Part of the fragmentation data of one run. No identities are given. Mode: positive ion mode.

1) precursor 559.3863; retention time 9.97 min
87.0449|1611  177.1142|630  183.0666|500  203.1301|815  253.1321|426  283.2569|981  311.3032|555  371.2271|426  394.9824|315  395.1858|315  454.1898|537  510.3334|500  514.3828|370  515.3334|741  516.3284|833  517.3323|407  552.0034|574  553.6898|463  556.3599|1686  556.4044|981  557.3655|407  557.4453|611  557.6126|593  559.3831|10000

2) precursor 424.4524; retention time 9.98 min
90.9767|665  179.0202|499  186.2232|665  200.2017|693  255.2254|471  270.3133|1246  367.1400|582  375.1938|554  422.2101|1219  424.4543|10000

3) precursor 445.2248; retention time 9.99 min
87.0446|1315  107.9663|3881  140.0730|1447  175.1066|2105  314.1534|1512  341.1958|2764  399.2303|4802  400.2505|2039  410.2932|1776  442.3372|1118  443.3124|10000

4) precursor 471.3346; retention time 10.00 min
130.9290|558  163.1570|517  177.1196|517  198.0233|558  252.9062|620  326.0998|579  408.3619|537  409.3917|331  427.2602|558  465.2092|537  468.2437|434  468.2690|351  468.3602|537  468.5468|847  468.9782|392  469.3063|372  469.3954|682  469.4253|475  469.5435|517  471.3295|10000

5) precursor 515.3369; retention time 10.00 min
85.1020|4719  98.9829|4906  141.1581|6040  157.0930|4152  166.0936|5661  199.0978|5285  217.0360|3587  227.1985|3587  241.0924|3397  255.1067|5473  256.2554|10000  345.2372|4906  351.0032|3020  414.1056|6419  431.3421|3210  444.3248|3397  448.2613|3020  467.3328|4906  469.3499|4906  509.4464|3774  511.3696|3020  512.5289|3587  513.3462|3587  513.4128|3587

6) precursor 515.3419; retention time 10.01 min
115.0780|5138  190.9114|2638  204.9869|2500  225.0406|2500  271.1762|2638  289.0970|5834  300.2882|3611  313.1928|2362  321.2463|3194  327.2172|3749  336.8050|3332  344.1447|3611  354.8114|3472  461.3621|3332  467.3582|2221  468.3623|3332  489.1422|2500  512.3834|8885  513.1992|5972  513.3434|10000  513.3909|8332  513.5139|5553

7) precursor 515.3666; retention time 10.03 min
102.0914|4406  127.0280|3051  133.0836|5422  181.0921|3051  231.1384|4576  265.2541|5081  286.8382|2881  411.2609|3051  435.3278|2881  471.3208|4576  471.8028|3219  489.7922|4576  499.5071|2881  512.3726|10000  512.4849|3727  512.8421|5762

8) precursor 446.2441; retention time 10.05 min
107.9641|1292  131.0325|1909  325.0247|1460  336.2340|1965  341.1872|1068  353.2285|1460  356.0225|955  369.2285|955  386.9624|1236  399.2371|4942  400.2463|2977  427.3628|1292  427.4279|2023  443.3004|3203  443.3338|5054  444.2904|955  444.3203|1236  446.2427|10000

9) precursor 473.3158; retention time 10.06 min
98.9836|573  267.1729|441  297.1657|485  302.9040|705  304.9936|705  307.1027|683  353.1631|529  362.2876|418  393.9048|705  425.2931|418  427.0949|617  429.3245|573  465.2284|374  468.8168|507  470.3656|771  470.4187|507  470.4801|441  470.8214|551  471.2503|507  471.3298|10000  473.3175|2269

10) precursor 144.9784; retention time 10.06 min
100.0710|363  121.9659|10000  131.0714|322  131.9627|1356  144.9818|3074

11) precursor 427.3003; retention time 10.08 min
90.9763|1996  158.0888|478  234.1440|520  290.1815|395  305.1281|374  333.1188|374  337.2395|478  385.3160|686  407.1875|395  408.2824|353  424.3939|374  425.3786|520  427.3018|10000

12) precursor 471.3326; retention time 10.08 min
179.1046|587  283.0127|559  404.9917|643  405.9485|503  409.2166|503  468.2626|559  468.4766|950  468.5342|670  469.2033|1368  469.2401|475  469.3149|1173  469.3559|810  471.3320|10000

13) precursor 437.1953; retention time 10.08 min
83.0475|201  85.1018|201  87.0411|211  98.9846|10000  116.9946|544  121.9614|282  170.9848|201  181.9611|272  419.2601|222

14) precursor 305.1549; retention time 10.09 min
103.0207|609  191.1029|714  245.1388|714  289.1411|1085  303.2819|635  305.1579|10000

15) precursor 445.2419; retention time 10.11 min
107.9669|718  149.0404|820  161.0812|1025  191.1768|538  286.0023|667  343.2021|564  369.2449|564  389.2287|820  395.2376|820  399.2349|1051  400.2281|641  403.0009|564  442.3662|974  443.2875|2384  443.3351|5898  445.2415|10000

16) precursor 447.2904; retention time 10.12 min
214.9617|645  278.1906|689  280.9996|578  341.1873|733  342.1982|444  354.2395|378  399.2347|2245  444.3441|1289  445.0627|356  445.1609|422  445.2405|10000  445.3186|733  445.5326|356

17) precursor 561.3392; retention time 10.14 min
90.9780|379  124.0863|379  223.0660|293  282.2736|810  285.1303|362  310.3128|1086  330.8387|431  334.2814|586  385.2993|586  399.2292|293  411.2748|328  457.2641|276  461.9418|414  480.1945|776  515.3438|552  516.3146|672  533.3015|465  538.3401|517  554.3672|276  557.4606|655  558.2760|431  558.7263|500  559.2572|345  559.3775|10000  559.5302|1844  559.5912|586

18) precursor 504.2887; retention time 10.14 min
140.1871|2204  228.0309|2143  228.1251|1072  244.1351|1072  311.2716|1072  331.2135|1370  333.8362|1310  337.1508|1250  387.8259|2441  417.9449|1548  418.2227|1370  437.1899|1548  441.1825|1250  457.2763|6431  458.2970|3572  502.1752|1072  502.3829|1726  504.2926|10000

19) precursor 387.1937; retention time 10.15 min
91.0521|478  107.9663|438  217.0437|438  277.1458|359  283.1573|418  303.1810|657  339.1718|558  341.1916|757  346.2336|319  371.2252|1096  380.4027|637  385.1508|398  385.2689|757  387.1968|10000

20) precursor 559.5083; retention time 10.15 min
81.0332|2278  87.0445|10000  88.0465|3861  150.1572|3170  165.0903|2079  203.1283|4753  254.9748|1881  261.1429|1881  295.1566|3071  305.2070|3368  311.2935|2079  320.7823|2278  328.7201|2476  391.8946|2575  411.2644|1980  457.2810|5841  467.9099|2178  485.2433|3762  497.2447|2278  515.3270|2178  516.3156|3269  517.2997|2079  524.3785|2079  556.1990|2079  556.3621|5150  557.3676|6339  557.4205|3170  559.5164|8515

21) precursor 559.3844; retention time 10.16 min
87.0424|1359  124.0795|520  145.0853|693  175.1339|781  205.1053|607  241.1865|867  257.2256|491  306.9460|896  311.2972|1908  312.2983|781  429.2825|578  457.2810|723  467.3293|578  472.2424|693  492.3113|723  515.3224|1069  531.2907|462  556.3810|3381  556.4443|462  557.3753|983  557.4980|1243  559.3807|10000

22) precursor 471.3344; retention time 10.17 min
101.0675|435  175.0948|264  177.0498|211  206.1975|369  247.2382|303  297.8118|303  353.1584|329  362.3562|461  377.1883|342  405.1818|369  409.0437|316  448.9842|237  468.2558|329  468.3829|237  469.2083|277  471.3293|10000

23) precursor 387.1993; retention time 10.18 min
135.1159|651  140.1538|508  235.0444|691  295.1864|427  341.1904|1992  342.2436|732  385.2534|3840  387.2005|10000

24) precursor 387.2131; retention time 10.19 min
163.1451|1021  217.9218|1344  219.2031|1290  250.9651|1236  265.2130|1344  341.1801|1773  371.1621|1075  385.1555|1344  385.2560|10000

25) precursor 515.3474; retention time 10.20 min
179.1286|712  371.2046|653  408.9479|742  428.2639|682  439.9402|564  440.2489|920  457.3865|564  469.3146|534  513.4035|534  515.3543|10000

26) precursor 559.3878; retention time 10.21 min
99.0782|292  125.0222|475  145.0832|365  148.0324|511  163.1520|638  261.1736|365  294.9118|365  319.2225|310  341.3152|475  357.9698|347  370.3107|402  374.1079|511  380.3065|438  470.3144|347  480.3279|292  512.9717|328  515.3186|1807  541.3939|383  556.3351|402  556.3751|547  557.3812|693  557.4438|383  559.3798|10000

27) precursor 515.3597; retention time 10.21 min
101.0698|484  118.0807|323  133.0586|565  199.1784|565  211.9737|363  261.1689|524  266.2544|887  302.8427|585  318.9652|504  344.9441|464  453.1758|484  461.0051|423  469.3444|504  512.3899|867  512.5345|585  513.4175|464  513.5143|665  515.3524|10000

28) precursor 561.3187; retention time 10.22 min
109.1019|465  139.0746|327  227.0562|465  242.2831|310  344.1695|396  393.2639|414  395.2321|327  402.0627|465  457.2703|396  474.0268|276  515.3276|1069  516.3494|293  533.3354|448  545.1942|552  546.6339|414  558.3668|569  558.3990|569  559.3168|1121  559.3818|10000  559.4716|276  559.5158|966  561.3240|7329

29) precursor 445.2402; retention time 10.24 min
110.0353|343  227.1691|428  243.1843|900  341.1887|385  353.1894|385  399.2377|557  443.2000|407  443.2995|2356  443.3319|3083  445.2393|10000

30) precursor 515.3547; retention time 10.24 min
84.0450|784  134.9690|549  177.9575|392  199.1255|490  212.0294|353  281.2951|490  322.1595|392  343.1504|412  355.1566|451  381.8162|353  411.2846|353  415.0159|608  445.3162|686  469.3159|432  470.3456|726  473.2822|333  483.2672|529  512.3470|490  512.4620|392  513.3851|353  513.4475|686  513.5105|353  515.3546|10000

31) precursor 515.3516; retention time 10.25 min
133.0839|437  171.1271|312  198.1509|437  202.2562|577  242.2854|359  337.1157|312  377.3855|437  439.2939|250  446.9783|328  455.3160|499  456.3732|265  459.8037|374  470.2995|359  512.3513|265  512.4934|296  513.0613|328  515.3549|10000

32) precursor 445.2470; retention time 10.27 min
161.0986|490  227.2094|448  366.7948|576  399.2353|1962  428.4200|469  443.2973|4329  443.3354|3049  445.2406|10000

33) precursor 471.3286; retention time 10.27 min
177.1173|707  233.0375|681  348.2282|654  395.2318|550  407.2248|628  410.1804|759  425.3350|419  468.4285|550  468.4729|654  468.5460|707  469.1888|524  469.3029|837  469.4306|602  471.3253|10000

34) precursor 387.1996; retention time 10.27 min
201.1173|338  315.2911|304  341.1881|777  368.9897|591  385.1702|321  385.2079|287  385.2549|1064  385.3000|676  387.2038|10000

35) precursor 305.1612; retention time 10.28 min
201.1090|4601  263.2607|5597  286.1818|3800  289.0967|6802  303.1360|10000

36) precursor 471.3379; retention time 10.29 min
171.1376|3694  343.1194|3913  354.8004|5871  399.2024|6955  405.1971|4781  427.2671|4565  466.2248|3694  468.3363|3913  468.5229|5433  469.1835|3694  469.2480|9562  469.3125|10000  469.4250|3913  469.4815|6955

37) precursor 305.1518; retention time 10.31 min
123.0419|4928  187.0393|2676  281.8806|3521  303.1413|10000

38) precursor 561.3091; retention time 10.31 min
81.0688|334  87.0434|634  118.0900|551  146.0883|518  153.1650|618  198.1631|468  261.2707|384  272.2033|434  281.1885|417  286.1393|351  288.8442|651  299.3023|367  310.3080|451  311.2848|384  442.2485|451  493.0126|584  503.3148|367  509.2408|401  515.3110|734  521.6948|751  533.3315|501  534.0670|568  534.3254|384  558.4124|534  558.5266|568  559.3297|1536  559.3831|10000  559.5085|2371

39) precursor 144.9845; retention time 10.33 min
121.9652|10000  122.9694|461  131.9604|1576

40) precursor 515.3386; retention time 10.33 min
84.0423|3606  89.0582|3935  121.0971|3771  142.1611|3442  177.0379|2787  177.1066|4754  230.1892|4428  249.1368|2952  256.2634|4754  269.1418|4099  274.2435|3606  283.2718|3442  284.1434|6068  313.8242|3280  433.7076|2787  469.3034|6561  473.2757|5411  508.3495|3606  508.7266|4428  513.2053|2952  513.3300|10000  513.5485|2623

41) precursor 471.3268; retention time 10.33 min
80.9479|362  99.1130|476  107.9678|495  139.1509|362  251.0590|781  271.2339|381  285.8308|343  302.9614|362  305.1159|343  347.2176|381  349.1670|533  402.3459|381  409.0197|305  427.1858|343  463.9988|305  468.3625|362  468.4212|705  468.4604|438  471.3246|10000

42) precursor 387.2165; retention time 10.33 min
80.9493|2126  95.0810|1313  159.0021|1313  184.8642|1313  283.1564|1688  300.1941|1438  341.1945|2687  342.1946|1876  344.9637|1000  345.3864|1000  381.9323|1375  385.1746|1500  385.2112|1500  385.2539|10000

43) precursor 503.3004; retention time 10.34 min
90.9742|2500  111.1198|3573  233.1782|3215  236.1419|3691  399.2269|3809  442.3888|2620  457.2686|8218  464.0023|1905  475.2916|3215  500.3650|2382  501.2731|2977  501.3374|10000  501.5465|2142

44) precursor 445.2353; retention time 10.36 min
140.0459|571  157.0994|415  171.0743|605  243.9408|450  249.2198|329  308.9508|415  342.1942|554  361.1889|450  361.2417|294  365.3375|502  377.0124|415  399.2386|484  402.0848|588  405.8786|398  443.2989|2664  443.3354|3494  443.4140|346  445.2402|10000

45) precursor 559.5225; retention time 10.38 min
81.0326|1182  87.0431|4547  88.0454|1273  117.0920|1546  121.1023|1273  145.0879|1591  177.1165|1409  183.0555|1228  203.1299|864  212.2386|1000  285.2740|1137  297.2736|1137  311.2976|909  342.2086|954  372.2386|954  411.1530|954  428.2613|909  515.3126|3772  517.0094|1137  517.3303|1637  518.9603|1046  525.4846|1000  538.0107|909  542.3790|1319  555.5914|954  556.5374|2864  556.6071|1319  559.5165|10000

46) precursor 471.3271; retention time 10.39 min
205.1950|618  274.2543|595  283.1780|366  311.2959|572  387.2311|389  390.9752|687  411.1982|481  423.9659|481  468.3720|389  468.4209|481  468.5342|412  468.8186|732  469.2468|412  469.3063|366  469.3447|732  471.3330|10000

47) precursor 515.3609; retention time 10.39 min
95.0861|5345  219.0592|2933  274.2793|3278  293.0902|3621  325.1390|3621  327.1947|3278  369.2363|4139  376.9838|4139  383.1382|3451  441.8058|3451  469.3126|6556  470.3259|3106  471.3270|2933  512.2640|6381  512.5097|10000  513.2914|2760  513.3477|8278  513.4130|4484

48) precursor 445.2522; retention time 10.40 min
98.9832|2934  107.9672|5734  225.0423|2134  266.2103|2534  342.1958|2134  359.0533|3469  378.9719|2800  399.2332|4800  404.9891|2667  429.2260|2667  443.1945|5734  443.2986|10000  443.6993|2400

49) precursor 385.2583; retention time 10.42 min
147.9716|1036  177.1164|1216  221.1132|1171  243.1170|1036  266.9538|991  337.2022|1351  338.3415|811  341.1924|1487  341.9364|811  342.2122|1261  383.2821|1802  385.2572|10000

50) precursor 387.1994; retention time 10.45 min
141.0186|446  177.1095|446  203.0696|524  281.1652|505  295.1856|660  297.0762|427  316.9789|602  339.3441|408  341.1959|1534  385.1575|330  385.2539|3748  385.2916|874  387.2000|10000

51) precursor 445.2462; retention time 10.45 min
107.9681|4085  175.0321|2580  188.1005|3226  191.1451|4085  218.1922|2580  240.9629|2042  241.8726|2795  352.6836|2473  399.1986|2258  399.2322|6667  404.0695|3226  407.0055|2150  430.0667|2258  442.3576|2580  443.1978|2365  443.2822|4731  443.3325|10000

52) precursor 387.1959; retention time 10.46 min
80.9472|406  172.2041|575  213.1269|457  245.1100|406  245.9478|288  314.2516|321  325.2177|321  339.2562|508  341.0603|338  341.2012|575  342.1910|474  343.2497|338  385.2094|355  385.2609|2708  385.3008|1151  387.1966|10000

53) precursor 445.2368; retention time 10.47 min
80.9467|659  139.0715|741  239.2297|679  251.0219|494  283.2682|1132  311.0023|350  327.2109|411  341.1876|1049  368.2649|432  385.9822|432  399.2236|515  400.2540|535  442.3836|659  443.2947|4219  445.2386|10000

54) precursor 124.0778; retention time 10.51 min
122.9668|225  123.9581|424  124.0399|1284  124.0856|10000

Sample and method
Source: Homo sapiens
Instrument: maXis
Study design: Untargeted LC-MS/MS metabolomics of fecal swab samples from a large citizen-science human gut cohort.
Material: feces
Extract: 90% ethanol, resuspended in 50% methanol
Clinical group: unhealthy (not otherwise specified)
Data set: AmericanGut3K dataset
Keywords: Fecal
Repository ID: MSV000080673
